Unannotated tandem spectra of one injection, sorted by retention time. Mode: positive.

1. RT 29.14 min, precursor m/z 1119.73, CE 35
high (33-100%) at m/z 794.29,863.20,1000.47,1083.09,1091.55.
mid (8-33%) at m/z 576.33,939.45,1018.64,1056.05.

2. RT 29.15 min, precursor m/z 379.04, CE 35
high (33-100%) at m/z 310.98.
mid (8-33%) at m/z 310.00.

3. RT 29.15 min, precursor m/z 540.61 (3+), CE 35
high (33-100%) at m/z 307.35,523.52.
mid (8-33%) at m/z 202.24,208.99,310.74,327.03,350.41,361.32,368.50,437.43,440.02,442.37,445.16,449.69,453.26,463.47,466.89,481.53,490.27,497.21,512.54,522.15,524.50,735.99,810.14,812.64.
low (0-8%) at m/z 291.88,379.23,509.23.

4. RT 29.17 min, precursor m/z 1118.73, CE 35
high (33-100%) at m/z 667.15,938.01.
mid (8-33%) at m/z 499.26,1099.98.

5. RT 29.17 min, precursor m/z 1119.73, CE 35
high (33-100%) at m/z 722.64,776.98,921.84,1076.95,1101.31.
mid (8-33%) at m/z 649.74,840.15,981.47,1061.88,1081.54.

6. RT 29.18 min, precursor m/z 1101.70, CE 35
high (33-100%) at m/z 665.35,1083.57.
mid (8-33%) at m/z 485.26,607.29,647.24,891.44,1043.41.
low (0-8%) at m/z 339.28,486.25,504.24,664.72,745.39,892.47,970.45,988.44.

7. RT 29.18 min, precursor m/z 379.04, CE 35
high (33-100%) at m/z 310.05,310.97.

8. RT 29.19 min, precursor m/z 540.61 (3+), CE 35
high (33-100%) at m/z 482.43,522.48,736.24.
mid (8-33%) at m/z 327.20,361.17,423.16,424.79,440.29,442.21,455.40,478.49,485.04,494.50,504.59,506.19,515.68,517.85,523.18,532.44.
low (0-8%) at m/z 243.33,446.34,481.43.

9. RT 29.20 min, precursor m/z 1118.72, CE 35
high (33-100%) at m/z 358.41,470.74,846.00,893.25,955.93.

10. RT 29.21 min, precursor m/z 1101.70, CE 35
high (33-100%) at m/z 665.27.
mid (8-33%) at m/z 485.28,607.34,647.20,1043.43,1083.59.
low (0-8%) at m/z 339.18,391.31,486.35,504.22,514.18,745.34,891.38,892.38,970.53,988.42.

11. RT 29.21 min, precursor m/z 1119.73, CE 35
high (33-100%) at m/z 1100.89,1102.66.
mid (8-33%) at m/z 564.07,691.43,762.85,859.49,1009.36,1078.67,1091.77.
low (0-8%) at m/z 1001.44.

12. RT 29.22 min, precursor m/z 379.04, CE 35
high (33-100%) at m/z 310.95.
mid (8-33%) at m/z 309.99.

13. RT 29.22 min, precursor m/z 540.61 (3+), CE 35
high (33-100%) at m/z 314.26,327.36,329.06,362.33,470.32,471.03,511.87,736.52.
mid (8-33%) at m/z 179.30,308.27,311.05,378.20,439.36,480.77,482.34,484.29,485.16,498.61,514.92,522.96,680.14,977.42.
low (0-8%) at m/z 455.28.

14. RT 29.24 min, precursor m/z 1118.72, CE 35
high (33-100%) at m/z 408.12,574.47,1007.62,1072.75,1086.70.
mid (8-33%) at m/z 922.71,927.99.

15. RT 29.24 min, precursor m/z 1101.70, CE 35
high (33-100%) at m/z 665.24.
mid (8-33%) at m/z 485.28,647.31,1043.46,1083.61.
low (0-8%) at m/z 339.13,486.28,504.22,607.27,632.33,745.18,891.32,892.29,970.63,988.31.

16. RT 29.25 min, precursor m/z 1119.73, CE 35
high (33-100%) at m/z 910.54,920.19,936.62,938.81,1029.31.
mid (8-33%) at m/z 485.54,877.57,994.74,1061.70,1065.43,1083.88.

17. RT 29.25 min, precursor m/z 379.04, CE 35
high (33-100%) at m/z 310.98.
mid (8-33%) at m/z 310.00.

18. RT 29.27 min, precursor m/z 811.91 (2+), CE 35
high (33-100%) at m/z 680.67,736.82,737.51.
mid (8-33%) at m/z 666.54,679.91,722.80,723.55,788.26,789.01,793.76,1165.57,1166.58.
low (0-8%) at m/z 728.13,794.54,802.14,995.51,1065.49,1066.47,1067.37,1164.52,1221.58,1222.60,1223.61.

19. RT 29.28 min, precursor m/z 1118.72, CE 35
high (33-100%) at m/z 621.32,668.31,818.88,833.50,902.06,987.46,1016.30,1030.96,1063.83,1082.18.
mid (8-33%) at m/z 392.02.

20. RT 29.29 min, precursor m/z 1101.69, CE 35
high (33-100%) at m/z 665.25.
mid (8-33%) at m/z 485.27,607.14,647.29,891.46,1043.36,1083.59.
low (0-8%) at m/z 339.15,486.31,504.35,598.36,632.40,892.47,970.56,988.43.

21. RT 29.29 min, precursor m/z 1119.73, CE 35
high (33-100%) at m/z 370.21,675.42,744.03,749.32,750.03,795.22,810.46,937.86,1006.46,1023.45,1100.77.
mid (8-33%) at m/z 777.57,781.09,809.77,841.18,957.45,1061.26,1090.85,1101.44.

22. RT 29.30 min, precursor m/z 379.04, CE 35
high (33-100%) at m/z 310.99.
mid (8-33%) at m/z 309.97.

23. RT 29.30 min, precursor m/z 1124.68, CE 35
high (33-100%) at m/z 1065.63,1066.61.
mid (8-33%) at m/z 1105.68,1106.66.
low (0-8%) at m/z 994.56,995.60,1037.61,1038.62,1095.70,1096.67.

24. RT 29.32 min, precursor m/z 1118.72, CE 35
high (33-100%) at m/z 1068.90,1080.38.
mid (8-33%) at m/z 572.22,908.70,940.66,1086.58.

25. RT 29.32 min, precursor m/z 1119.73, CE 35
high (33-100%) at m/z 665.06,895.22,913.70,957.19,1091.81.
mid (8-33%) at m/z 520.38,706.46,796.37.
low (0-8%) at m/z 801.55,877.13,1061.78.

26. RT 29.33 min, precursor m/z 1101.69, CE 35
high (33-100%) at m/z 665.25.
mid (8-33%) at m/z 339.19,485.30,486.26,607.26,647.27,891.39,1043.35,1083.53.
low (0-8%) at m/z 391.31,504.28,514.30,598.44,619.40,632.42,745.25,892.35,970.50.

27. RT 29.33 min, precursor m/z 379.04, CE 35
high (33-100%) at m/z 310.94.
mid (8-33%) at m/z 309.92.

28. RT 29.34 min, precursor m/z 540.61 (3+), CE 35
high (33-100%) at m/z 736.67.
mid (8-33%) at m/z 491.69.
low (0-8%) at m/z 310.26,415.98,497.49,509.90,525.85.

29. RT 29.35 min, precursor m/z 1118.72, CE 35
high (33-100%) at m/z 920.27,956.16.
mid (8-33%) at m/z 650.97,849.74,867.27,924.89.

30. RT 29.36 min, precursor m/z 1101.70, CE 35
high (33-100%) at m/z 647.23,665.27,1083.63.
mid (8-33%) at m/z 485.26,486.23,607.24,1043.50.
low (0-8%) at m/z 339.23,357.16,504.26,632.22,745.34,891.35,892.37,970.46.

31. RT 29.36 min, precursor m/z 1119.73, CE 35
high (33-100%) at m/z 406.90,630.49,667.07,902.64,957.59,1023.39,1091.48.
mid (8-33%) at m/z 1075.53.

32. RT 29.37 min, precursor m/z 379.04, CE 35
high (33-100%) at m/z 310.06,310.97.

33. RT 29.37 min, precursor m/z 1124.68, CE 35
high (33-100%) at m/z 1065.69,1066.65.
mid (8-33%) at m/z 1105.63,1106.63.
low (0-8%) at m/z 994.60,995.61,1038.65,1096.71.

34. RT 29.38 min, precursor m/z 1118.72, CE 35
high (33-100%) at m/z 501.19,788.70,956.36,1086.81.
mid (8-33%) at m/z 762.43.

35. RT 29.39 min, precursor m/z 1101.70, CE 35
high (33-100%) at m/z 665.32.
mid (8-33%) at m/z 485.33,486.27,607.35,647.27,891.50,1043.46,1083.58.
low (0-8%) at m/z 339.19,391.24,504.33,536.26,745.33,892.37,970.46,988.37,1073.46.

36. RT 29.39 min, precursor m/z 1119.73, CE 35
high (33-100%) at m/z 785.10,955.92,963.65,967.21,1039.08,1070.41.
mid (8-33%) at m/z 794.55.

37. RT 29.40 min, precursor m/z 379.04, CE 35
high (33-100%) at m/z 310.94.
mid (8-33%) at m/z 309.98.

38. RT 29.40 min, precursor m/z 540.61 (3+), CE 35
high (33-100%) at m/z 736.48.
mid (8-33%) at m/z 327.34,442.46,462.61,465.19,466.28,479.20,483.30,493.91,505.09,512.29,522.44,1358.28.
low (0-8%) at m/z 179.03,280.99,334.94,366.11,469.16,521.38.

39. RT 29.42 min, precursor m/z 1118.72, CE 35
high (33-100%) at m/z 729.02,776.05,948.17,1068.45,1091.87.

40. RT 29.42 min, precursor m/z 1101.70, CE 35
high (33-100%) at m/z 665.25.
mid (8-33%) at m/z 485.34,486.39,607.33,647.27,892.36,1043.39,1083.56.
low (0-8%) at m/z 339.20,391.31,504.30,632.33,745.33,891.45,970.42,988.48,1073.62.
